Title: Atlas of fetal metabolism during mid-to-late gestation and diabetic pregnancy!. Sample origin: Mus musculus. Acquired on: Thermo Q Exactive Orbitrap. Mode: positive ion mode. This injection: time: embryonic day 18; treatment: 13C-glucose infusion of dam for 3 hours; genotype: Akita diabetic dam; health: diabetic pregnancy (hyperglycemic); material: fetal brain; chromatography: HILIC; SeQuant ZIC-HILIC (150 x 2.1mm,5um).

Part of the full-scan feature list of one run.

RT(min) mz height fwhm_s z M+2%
20.81 184.961 7.3e3 157 - -
20.81 306.928 5.6e3 143 - -
20.81 113.071 4.2e3 25 - -
20.81 298.959 4.2e3 46 - -
20.87 212.125 2.7e4 46 - -
20.87 142.948 2.0e4 177 - -
20.87 222.946 8.2e3 160 - -
20.87 270.180 4.2e3 46 - -
20.93 212.176 6.5e4 56 1 -
20.93 212.062 6.0e4 53 1 -
20.93 257.152 2.1e4 84 - -
20.93 218.948 1.8e4 164 - -
20.93 196.967 1.1e4 167 - -
20.93 294.024 8.3e3 167 - -
20.93 118.073 6.0e3 84 - -
20.93 321.912 5.9e3 157 - -
20.93 80.025 4.2e3 49 - -
20.93 300.201 3.9e3 74 - -
20.98 171.088 5.3e3 102 - -
20.98 186.045 4.5e3 195 - -
20.98 421.321 4.4e3 81 - -
20.98 104.059 4.1e3 52 - -
20.98 462.882 4.1e3 56 - -
20.98 187.107 3.9e3 32 - -
20.98 174.076 3.8e3 18 - -
21.04 200.950 3.8e3 28 - -
21.10 120.024 1.6e4 219 - -
21.10 212.077 1.2e4 84 - -
21.10 118.100 5.7e3 81 - -
21.10 188.092 5.3e3 188 - -
21.10 122.970 4.8e3 157 - -
21.10 142.122 4.2e3 90 - -
21.16 212.012 7.3e4 70 1 -
21.16 198.001 3.4e4 191 - -
21.16 297.959 3.0e4 183 - -
21.16 418.892 2.5e4 176 - -
21.16 340.915 1.8e4 170 - -
21.16 102.013 8.5e3 212 - -
21.16 256.983 7.7e3 163 - -
21.16 118.053 7.3e3 181 - -
21.16 262.937 7.1e3 147 - -
21.16 144.043 6.3e3 205 - -
21.16 104.043 5.3e3 25 - -
21.16 99.056 5.0e3 136 - -
21.16 382.199 4.9e3 126 - -
21.16 223.954 4.8e3 143 - -
21.16 216.123 4.7e3 24 - -
21.16 334.960 4.3e3 49 - -
21.16 384.219 4.1e3 32 - -
21.16 379.898 3.7e3 35 - -
21.22 273.959 6.2e4 170 - -
21.22 180.002 7.2e3 157 - -
21.22 165.070 6.0e3 171 - -
21.22 288.195 3.6e3 35 - -
21.28 164.091 7.1e3 222 - -
21.34 215.973 1.1e4 164 - -
21.34 538.838 7.0e3 153 - -
21.39 212.179 4.8e4 49 - -
21.39 178.968 1.2e4 160 - -
21.39 362.897 9.6e3 160 - -
21.39 202.068 9.3e3 166 - -
21.39 275.977 5.9e3 150 - -
21.39 275.956 5.7e3 94 - -
21.39 117.066 5.3e3 223 - -
21.39 468.242 5.2e3 182 - -
21.39 536.862 5.2e3 133 - -
21.39 251.993 4.7e3 125 - -
21.39 335.906 4.6e3 42 - -
21.39 415.915 4.1e3 79 - -
21.39 117.091 4.0e3 39 - -
21.45 219.982 3.2e4 167 - -
21.45 300.922 1.3e4 167 - -
21.45 143.048 7.4e3 191 - -
21.45 155.990 6.9e3 171 - -
21.45 257.967 6.5e3 153 - -
21.45 282.924 6.0e3 153 - -
21.45 217.006 4.8e3 139 - -
21.45 185.153 4.3e3 112 - -
21.45 104.082 4.0e3 53 - -
21.45 171.120 3.8e3 35 - -
21.51 203.006 6.5e3 157 - -
21.51 123.007 5.8e3 157 - -
21.51 347.980 5.4e3 139 - -
21.51 179.010 5.2e3 98 - -
21.51 423.182 4.7e3 98 - -
21.57 161.998 4.1e3 42 - -
21.57 312.899 3.9e3 28 - -
21.57 258.928 3.7e3 17 - -
21.63 145.019 2.4e4 374 - -
21.63 128.107 6.2e3 219 - -
21.63 118.006 5.4e3 157 - -
21.63 259.962 5.0e3 139 - -
21.63 299.955 4.6e3 136 - -
21.63 203.052 4.4e3 80 - -
21.63 112.076 4.2e3 83 - -
21.68 277.957 1.3e4 180 - -
21.68 274.959 7.4e3 160 - -
21.68 191.027 6.0e3 132 - -
21.68 471.882 4.7e3 105 - -
21.74 374.902 2.5e4 176 - -
21.74 199.996 1.7e4 160 - -
21.74 257.152 1.6e4 17 - -
21.74 337.939 8.0e3 150 - -
21.74 188.024 7.4e3 205 - -
21.74 183.098 6.1e3 171 - -
21.74 180.964 4.7e3 139 - -
21.74 204.159 4.2e3 116 - -
21.74 226.107 3.7e3 28 - -
21.74 240.918 3.5e3 21 - -
21.80 142.005 2.1e4 167 - -
21.80 162.045 1.4e4 236 - -
21.80 247.982 1.3e4 167 - -
21.80 125.019 4.9e3 150 - -
21.80 161.050 4.1e3 45 - -
21.80 371.100 3.9e3 55 - -
21.80 101.060 3.7e3 62 - -
21.80 123.117 3.7e3 41 - -
21.80 149.059 3.4e3 38 - -
21.86 212.059 4.9e4 42 - -
21.86 245.019 6.5e3 150 - -
21.86 203.993 6.1e3 150 - -
21.86 281.970 4.6e3 104 - -
21.86 174.076 3.9e3 38 - -
21.92 419.891 4.9e3 146 - -
21.92 341.937 4.2e3 55 - -
21.92 271.089 3.9e3 21 - -
21.92 169.086 3.7e3 52 - -
21.97 216.047 1.3e4 164 - -
21.97 174.013 7.0e3 153 - -
21.97 140.021 6.4e3 191 - -
21.97 223.050 6.4e3 184 - -
21.97 198.961 5.6e3 150 - -
21.97 82.014 5.0e3 136 - -
21.97 223.979 4.9e3 143 - -
21.97 288.195 4.5e3 48 - -
21.97 445.054 4.2e3 31 - -
21.97 262.123 4.2e3 34 - -
22.03 197.017 8.4e4 184 - -
22.03 250.993 4.0e4 173 - -
22.03 219.971 6.2e3 146 - -
22.03 360.901 5.4e3 136 - -
22.03 134.045 4.6e3 69 - -
22.03 154.086 3.7e3 28 - -
22.09 351.936 4.0e4 176 - -
22.09 121.019 3.0e4 219 - -
22.09 174.001 3.0e4 167 - -
22.09 163.029 2.5e4 230 - -
22.09 251.977 2.4e4 180 - -
22.09 195.977 1.5e4 156 - -
22.09 180.086 6.3e3 171 - -
22.15 119.040 1.3e5 229 - -
22.15 195.982 3.4e4 167 - -
22.15 274.993 2.8e4 180 - -
22.15 157.028 1.4e4 174 - -
22.15 199.980 9.4e3 164 - -
22.15 437.897 8.5e3 150 - -
22.15 260.997 7.7e3 139 - -
22.15 260.942 4.7e3 59 - -
22.15 300.201 4.4e3 34 - -
22.15 189.123 4.4e3 66 - -
22.15 80.025 4.2e3 55 - -
22.15 284.294 4.0e3 24 - -
22.15 432.886 3.9e3 66 - -
22.20 233.967 1.7e4 177 - -
22.20 164.024 6.2e3 160 - -
22.20 116.002 6.0e3 160 - -
22.20 226.097 4.0e3 45 - -
22.26 95.040 1.4e4 184 - -
22.26 156.002 1.1e4 153 - -
22.26 359.921 8.0e3 157 - -
22.26 198.016 5.2e3 94 - -
22.26 169.047 4.6e3 24 - -
22.32 97.992 3.7e4 194 - -
22.32 139.029 1.3e4 216 - -
22.32 352.970 6.4e3 157 - -
22.32 171.172 6.0e3 212 - -
22.32 104.099 5.4e3 73 - -
22.32 239.148 5.1e3 126 - -
22.32 100.025 4.9e3 164 - -
22.32 227.062 4.1e3 21 - -
22.32 137.081 3.7e3 38 - -
22.37 274.943 1.9e4 163 - -
22.37 269.004 1.6e4 173 - -
22.37 138.070 7.2e3 188 - -
22.37 437.924 7.1e3 143 - -
22.37 217.949 5.9e3 157 - -
22.37 218.984 5.1e3 132 - -
22.37 379.899 4.2e3 34 - -
22.37 263.960 3.8e3 21 - -
22.37 118.100 3.7e3 28 - -
22.43 282.972 1.3e4 160 - -
22.43 403.937 8.3e3 150 - -
22.43 143.030 7.5e3 209 - -
22.43 116.107 3.7e3 48 - -
22.43 132.056 3.7e3 24 - -
22.49 182.023 6.5e4 219 - -
22.49 212.103 4.5e4 110 - -
22.49 173.017 3.2e4 170 - -
22.49 180.044 2.9e4 218 - -
22.49 165.067 1.4e4 204 - -
